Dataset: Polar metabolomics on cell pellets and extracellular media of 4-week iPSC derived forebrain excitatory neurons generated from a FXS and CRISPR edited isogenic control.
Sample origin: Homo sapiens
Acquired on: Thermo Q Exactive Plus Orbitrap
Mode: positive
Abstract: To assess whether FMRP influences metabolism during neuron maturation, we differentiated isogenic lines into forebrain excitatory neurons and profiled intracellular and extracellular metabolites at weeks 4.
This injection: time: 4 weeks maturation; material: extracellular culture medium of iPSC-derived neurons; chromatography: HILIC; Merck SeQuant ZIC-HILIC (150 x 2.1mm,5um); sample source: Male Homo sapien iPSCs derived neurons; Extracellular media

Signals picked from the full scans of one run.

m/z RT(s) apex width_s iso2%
238.180 610 4.4e4 12 -
160.181 610 4.2e4 26 -
163.033 610 4.2e4 30 -
187.144 610 3.3e4 12 -
87.092 611 7.9e5 7 -
137.082 611 1.6e5 64 -
217.950 611 1.0e5 50 -
74.099 611 7.8e4 61 -
327.080 611 7.1e4 9 -
148.116 611 5.6e4 104 -
167.107 611 4.5e4 23 -
197.129 613 6.0e4 112 -
236.899 613 4.9e4 35 -
326.280 613 4.1e4 10 -
162.076 614 4.8e4 10 -
135.117 614 4.1e4 10 -
442.147 615 7.7e5 12 -
147.113 615 6.2e5 27 -
464.129 615 3.0e5 10 -
295.094 615 2.6e5 12 -
134.118 615 1.5e5 33 -
487.205 615 1.1e5 12 -
242.907 615 9.2e4 50 -
120.973 615 7.1e4 45 -
313.104 615 5.8e4 10 -
226.180 615 4.9e4 19 -
168.102 615 4.8e4 142 -
183.113 615 4.7e4 13 -
212.165 615 4.6e4 84 -
429.279 615 4.4e4 10 -
173.165 615 4.1e4 20 -
192.102 615 3.9e4 61 -
234.149 615 3.4e4 12 -
223.955 617 1.7e5 50 -
186.912 617 8.8e4 40 -
200.165 617 4.1e4 20 -
154.061 618 4.4e4 23 -
175.144 620 9.9e4 16 -
129.139 620 8.0e4 33 -
250.051 620 7.0e4 45 -
175.119 620 6.8e4 43 -
200.128 620 5.1e4 59 -
244.903 620 4.0e4 12 -
185.129 620 3.6e4 19 -
74.061 621 7.9e5 122 -
96.081 621 7.2e5 120 -
146.165 621 3.3e5 27 -
193.109 621 7.6e4 43 -
186.944 621 7.6e4 40 -
191.180 621 5.1e4 55 -
204.008 621 4.2e4 12 -
128.954 623 5.2e5 48 -
89.108 623 1.9e5 35 -
180.904 623 1.1e5 50 -
113.060 623 4.4e4 20 -
168.123 623 4.3e4 19 -
136.062 624 6.5e5 168 -
304.161 624 1.3e5 12 -
144.928 624 1.2e5 43 -
122.007 624 1.2e5 40 -
87.045 624 5.3e4 27 -
135.067 624 4.7e4 20 -
142.061 624 4.2e4 12 -
228.123 624 4.1e4 10 -
367.109 626 8.6e4 14 -
177.113 626 5.2e4 16 -
254.175 626 4.3e4 38 -
194.154 626 3.4e4 12 -
147.113 627 5.9e5 42 -
345.127 627 2.9e5 16 -
106.053 627 6.9e4 12 -
142.098 627 6.4e4 113 -
223.169 627 5.8e4 94 -
215.158 627 5.6e4 83 -
166.123 627 4.4e4 17 -
158.093 627 4.0e4 16 -
107.086 627 4.0e4 16 -
180.138 627 3.9e4 19 -
117.139 627 3.7e4 14 -
154.990 627 3.6e4 13 -
146.060 627 3.1e4 10 -
156.072 628 7.5e4 14 -
171.077 628 5.4e4 51 -
276.155 628 4.8e4 7 -
141.077 628 4.3e4 23 -
128.090 628 4.3e4 10 -
377.185 628 3.8e4 13 -
75.094 630 5.2e4 53 -
151.035 630 3.8e4 22 -
257.006 631 5.3e5 22 -
420.929 631 7.9e4 12 -
378.947 631 6.7e4 12 -
183.113 631 4.8e4 55 -
85.040 631 4.7e4 36 -
108.045 631 4.2e4 7 -
178.159 631 3.9e4 23 -
188.093 631 3.8e4 13 -
279.101 631 3.4e4 6 -
320.002 633 1.4e5 13 -
322.951 633 1.2e5 12 -
556.969 633 1.1e5 9 -
316.943 633 1.0e5 14 -
458.913 633 5.7e4 9 -
137.065 633 4.0e4 25 -
398.232 633 3.9e4 38 -
117.091 633 3.0e4 16 -
300.969 634 6.0e5 14 -
274.032 634 1.1e5 20 -
341.984 634 1.0e5 13 -
429.279 634 6.6e4 39 -
257.153 634 5.9e4 29 -
534.987 634 5.9e4 9 -
417.979 634 5.6e4 10 -
188.176 634 5.2e4 25 -
176.092 634 4.4e4 25 -
129.055 634 4.4e4 26 -
185.165 634 4.1e4 36 -
195.113 634 3.8e4 25 -
278.988 636 6.5e5 19 -
280.169 636 9.8e4 17 -
356.965 636 9.6e4 19 -
200.165 636 3.8e4 16 -
167.154 637 5.9e4 71 -
164.107 637 5.0e4 54 -
311.269 637 4.6e4 45 -
121.084 637 4.2e4 54 -
373.322 637 3.8e4 17 -
203.184 637 3.4e4 9 -
285.181 637 3.0e4 12 -
420.918 639 1.4e5 9 -
224.979 639 1.3e5 7 -
140.038 639 1.1e5 27 -
388.181 639 9.7e4 16 -
294.961 639 6.0e4 12 -
358.233 639 5.4e4 10 -
159.100 639 4.5e4 20 -
200.237 639 4.1e4 32 -
206.190 639 3.7e4 29 -
205.086 639 3.6e4 23 -
284.197 640 2.8e5 51 -
428.276 640 1.7e5 472 -
398.936 640 1.0e5 12 -
302.063 640 1.0e5 19 -
323.108 640 5.7e4 19 -
181.109 640 3.5e4 9 -
212.106 641 8.0e4 17 -
296.097 641 5.0e4 14 -
195.088 641 4.4e4 55 -
215.094 641 4.1e4 12 -
240.142 641 3.7e4 19 -
114.105 641 3.2e4 9 -
278.862 643 9.9e4 22 -
214.099 643 9.3e4 29 -
140.071 643 5.1e4 125 -
294.118 643 5.0e4 22 -
188.092 643 3.4e4 10 -
137.983 644 1.6e5 13 -
260.001 644 9.8e4 20 -
396.914 644 8.6e4 13 -
213.094 644 6.6e4 49 -
162.076 644 5.9e4 126 -
173.092 644 4.2e4 41 -
548.938 644 3.8e4 13 -
166.015 646 2.3e5 19 -
189.091 646 1.8e5 14 -
133.028 646 9.7e4 9 -
248.022 646 9.7e4 7 -
158.913 646 8.4e4 19 -
232.118 646 6.5e4 17 -
212.087 646 6.3e4 23 -
503.868 646 4.5e4 7 -
350.932 646 4.0e4 10 -
252.977 647 8.7e4 10 -
212.085 647 8.0e4 27 -
465.926 647 7.6e4 7 -
391.958 647 6.7e4 10 -
220.916 647 6.1e4 14 -
112.040 647 5.1e4 10 -
182.118 647 4.6e4 12 -
126.078 647 4.4e4 10 -
345.087 647 4.0e4 13 -
185.184 647 4.0e4 12 -
153.091 647 3.7e4 7 -
244.024 649 1.9e5 22 -
164.128 649 1.1e5 20 -
276.964 649 9.4e4 14 -
292.942 649 6.7e4 13 -
184.133 649 6.2e4 129 -
257.932 649 6.0e4 12 -
143.118 649 5.9e4 75 -
470.881 649 5.3e4 12 -
383.217 649 5.1e4 99 -
178.036 649 4.8e4 20 -
243.992 649 4.8e4 6 -
168.069 649 4.3e4 62 -
184.108 649 4.1e4 25 -
141.077 649 3.6e4 6 -
309.040 650 1.3e5 17 -
428.989 650 9.6e4 13 -
301.938 650 7.0e4 14 -
168.123 650 4.9e4 99 -
297.897 650 4.2e4 14 -
110.097 650 3.6e4 39 -
196.170 650 3.4e4 6 -
128.090 650 3.3e4 17 -
135.067 650 3.2e4 16 -
285.964 652 2.5e5 19 -
202.997 652 1.7e5 22 -
382.837 652 1.2e5 17 -
405.913 652 1.1e5 17 -
218.975 652 6.4e4 23 -
374.941 652 5.6e4 13 -
238.180 652 5.1e4 32 -
354.026 652 4.6e4 10 -
258.110 652 4.5e4 14 -
166.123 652 4.5e4 30 -
142.061 652 3.7e4 13 -
424.945 652 3.4e4 10 -
123.117 652 3.3e4 23 -
142.939 653 5.5e5 22 -
262.888 653 4.2e5 19 -
183.965 653 3.0e5 22 -
401.869 653 8.0e4 14 -
322.946 653 6.3e4 17 -
281.920 653 5.5e4 16 -
228.123 653 4.9e4 16 -
186.149 653 4.8e4 39 -
285.200 653 4.4e4 17 -
205.086 653 4.3e4 10 -
224.165 653 3.8e4 12 -
105.070 653 3.8e4 28 -
178.098 654 6.6e4 62 -
379.896 654 5.2e4 6 -
358.233 654 3.9e4 20 -
150.078 654 3.6e4 22 -
264.884 654 3.4e4 7 -
164.921 656 3.8e5 12 -
224.979 656 1.6e5 10 -
223.945 656 9.1e4 13 -
180.894 656 8.7e4 9 -
284.870 656 7.3e4 9 -
221.075 656 6.0e4 99 -
303.912 656 5.4e4 6 -
212.128 656 4.8e4 35 -
194.154 656 4.6e4 29 -
189.123 656 4.3e4 20 -
182.081 656 4.0e4 26 -
280.169 657 1.3e5 10 -
262.897 657 7.4e4 9 -
251.096 657 5.4e4 29 -
204.913 657 5.2e4 15 -
205.947 657 3.9e4 7 -
185.165 657 3.8e4 19 -
214.217 657 3.6e4 16 -
162.097 659 6.8e4 31 -
267.107 659 5.1e4 25 -
209.190 659 4.4e4 26 -
176.092 659 3.9e4 35 -
284.879 660 5.1e4 12 -
345.127 660 4.7e4 13 -
193.109 660 4.6e4 17 -
123.075 660 4.3e4 32 -
244.033 660 4.3e4 35 -
98.080 660 3.5e4 16 -
156.070 662 4.6e4 13 -
297.057 662 4.0e4 10 -
156.084 663 5.2e4 19 -
234.149 663 3.9e4 38 -
133.101 663 3.6e4 35 -
163.087 663 3.1e4 10 -
209.165 665 4.9e4 19 -
83.050 665 3.6e4 22 -
139.018 666 6.2e5 56 -
286.958 666 4.7e4 86 -
113.060 666 4.4e4 28 -
302.966 666 3.7e4 23 -
326.280 668 5.5e4 120 -
365.207 668 4.8e4 35 -
97.065 668 3.7e4 12 -
180.904 669 8.6e4 83 -
200.041 669 6.2e4 89 -
284.889 669 5.3e4 25 -
195.138 669 4.1e4 51 -
188.107 669 3.3e4 17 -
204.008 670 4.4e4 16 -
300.892 670 4.3e4 29 -
182.024 670 3.8e4 13 -
185.129 670 3.7e4 10 -
266.143 672 1.3e5 36 -
168.066 672 3.7e4 15 -
178.059 673 2.7e5 79 -
287.121 673 8.6e4 39 -
186.961 673 6.8e4 120 -
261.952 673 3.6e4 22 -
164.930 675 4.0e5 84 -
183.975 675 1.2e5 86 -
242.907 675 8.2e4 36 -
189.160 676 1.8e5 16 -
303.921 676 5.3e4 32 -
129.055 676 4.9e4 80 -
172.112 676 4.5e4 10 -
142.948 678 4.6e5 92 -
222.921 678 1.0e5 81 -
217.950 678 8.6e4 81 -
242.999 678 8.0e4 38 -
145.934 678 3.9e4 26 -
203.956 678 3.8e4 29 -
153.091 678 3.6e4 22 -
203.007 679 2.4e5 89 -
166.065 679 1.8e5 334 -
262.907 679 1.0e5 55 -
158.922 679 5.2e4 73 -
206.191 679 4.9e4 6 -
147.169 679 4.9e4 60 -
205.004 679 4.8e4 35 -
144.077 679 4.1e4 58 -
398.232 679 3.7e4 13 -
123.081 679 3.7e4 25 -
159.100 679 3.6e4 25 -
232.170 679 3.6e4 9 -
112.040 679 3.4e4 26 -
197.009 681 6.9e4 86 -
204.923 681 5.2e4 83 -
272.186 681 4.9e4 41 -
226.180 681 4.6e4 105 -
154.134 681 3.1e4 13 -
220.925 682 2.1e5 87 -
201.973 682 1.4e5 83 -
239.932 682 5.0e4 31 -
126.077 682 4.2e4 26 -
140.959 682 3.6e4 15 -
209.165 682 2.8e4 15 -
139.018 684 6.6e5 20 -
185.165 684 4.7e4 33 -
107.071 684 3.7e4 35 -
181.122 684 3.4e4 25 -
258.243 684 3.2e4 12 -
309.227 685 5.5e4 112 -
132.056 685 4.3e4 28 -
236.899 685 4.0e4 20 -
187.144 685 3.8e4 55 -
105.034 685 3.5e4 26 -
178.108 686 3.7e4 10 -
133.086 686 3.7e4 19 -
281.164 686 3.0e4 13 -
70.066 688 5.9e5 253 -
146.165 688 4.4e5 35 -
174.113 688 7.5e4 92 -
177.061 689 1.7e5 16 -
177.087 689 1.2e5 22 -
192.102 689 4.2e4 15 -
121.084 689 4.1e4 16 -
185.184 689 3.9e4 41 -
328.296 689 3.9e4 20 -
85.040 689 3.4e4 28 -
115.076 689 3.2e4 25 -
113.035 689 3.2e4 16 -
344.185 691 4.6e4 13 -
198.149 691 3.6e4 22 -
180.138 691 3.0e4 12 -
217.054 692 1.1e5 15 -
140.021 692 4.1e4 17 -
195.059 694 8.4e4 20 -
235.052 694 6.9e4 22 -
196.093 694 6.8e4 17 -
170.081 694 4.6e4 36 -
182.118 694 4.3e4 63 -
159.100 694 4.0e4 48 -
136.112 694 3.5e4 32 -
301.023 694 3.5e4 12 -
74.095 695 8.5e4 35 -
164.107 695 4.9e4 54 -
123.075 695 4.0e4 13 -
135.067 695 3.6e4 7 -
126.078 695 3.5e4 45 -
279.101 697 5.3e4 71 -
108.045 697 4.3e4 52 -
142.061 697 3.6e4 9 -
96.081 698 7.3e5 41 -
148.116 698 5.2e4 29 -
340.268 698 3.7e4 19 -
225.196 698 3.7e4 16 -
171.077 698 3.4e4 20 -
332.279 698 3.0e4 25 -
191.139 700 1.1e5 28 -
185.129 700 4.7e4 9 -
149.096 700 4.3e4 32 -
97.065 700 4.3e4 25 -
133.076 700 4.0e4 9 -
135.081 700 3.7e4 45 -
145.986 700 3.5e4 13 -
182.081 700 3.1e4 9 -
157.170 701 8.5e4 61 -
311.269 701 4.4e4 47 -
429.279 701 3.7e4 15 -
117.091 701 3.0e4 6 -
218.984 702 9.2e4 86 -
96.958 702 4.6e4 12 -
189.135 704 2.0e5 19 -
186.912 704 1.1e5 84 -
